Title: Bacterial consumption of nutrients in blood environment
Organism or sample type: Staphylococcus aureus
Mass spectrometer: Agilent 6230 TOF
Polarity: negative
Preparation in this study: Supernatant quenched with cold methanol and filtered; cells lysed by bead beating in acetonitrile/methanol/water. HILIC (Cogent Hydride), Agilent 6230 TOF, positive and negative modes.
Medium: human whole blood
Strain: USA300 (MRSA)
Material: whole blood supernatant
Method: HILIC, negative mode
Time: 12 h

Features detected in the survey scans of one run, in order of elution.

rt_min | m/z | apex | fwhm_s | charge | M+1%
4.47 | 242.091 | 6.0e3 | 15 | - | -
4.49 | 238.924 | 1.5e4 | 15 | - | -
4.49 | 255.031 | 1.0e4 | 9 | - | -
4.49 | 99.970 | 9.4e3 | 79 | - | -
4.49 | 174.976 | 9.2e3 | 24 | - | -
4.49 | 236.018 | 8.2e3 | 8 | - | -
4.49 | 873.565 | 5.9e3 | 33 | - | -
4.50 | 239.992 | 2.4e4 | 5 | - | -
4.50 | 159.064 | 1.3e4 | 58 | - | -
4.50 | 218.961 | 1.0e4 | 40 | - | -
4.50 | 162.960 | 6.8e3 | 15 | - | -
4.50 | 796.541 | 6.5e3 | 38 | - | -
4.50 | 174.829 | 6.0e3 | 41 | - | -
4.52 | 300.065 | 1.7e4 | 58 | - | -
4.52 | 176.043 | 1.4e4 | 8 | - | -
4.52 | 1021.612 | 1.1e4 | 13 | - | -
4.52 | 252.015 | 1.0e4 | 19 | - | -
4.52 | 1038.012 | 8.0e3 | 8 | - | -
4.54 | 256.939 | 1.8e4 | 16 | - | -
4.54 | 172.830 | 1.2e4 | 33 | - | -
4.54 | 277.910 | 7.0e3 | 7 | - | -
4.54 | 377.085 | 6.6e3 | 16 | - | -
4.55 | 102.957 | 2.8e4 | 97 | - | -
4.55 | 160.959 | 1.3e4 | 18 | - | -
4.55 | 104.954 | 1.0e4 | 55 | - | -
4.55 | 133.946 | 9.5e3 | 13 | - | -
4.55 | 217.028 | 9.4e3 | 10 | - | -
4.55 | 259.044 | 7.7e3 | 12 | - | -
4.55 | 300.927 | 6.1e3 | 15 | - | -
4.55 | 417.079 | 6.1e3 | 26 | - | -
4.57 | 293.927 | 1.8e4 | 12 | - | -
4.57 | 204.970 | 1.3e4 | 24 | - | -
4.57 | 313.040 | 8.4e3 | 5 | - | -
4.57 | 898.573 | 7.7e3 | 54 | - | -
4.58 | 275.943 | 2.0e4 | 38 | - | -
4.58 | 248.044 | 7.9e3 | 29 | - | -
4.60 | 297.020 | 2.7e4 | 13 | - | -
4.60 | 805.574 | 1.7e4 | 38 | - | -
4.60 | 270.053 | 1.1e4 | 28 | - | -
4.60 | 271.064 | 7.0e3 | 17 | - | -
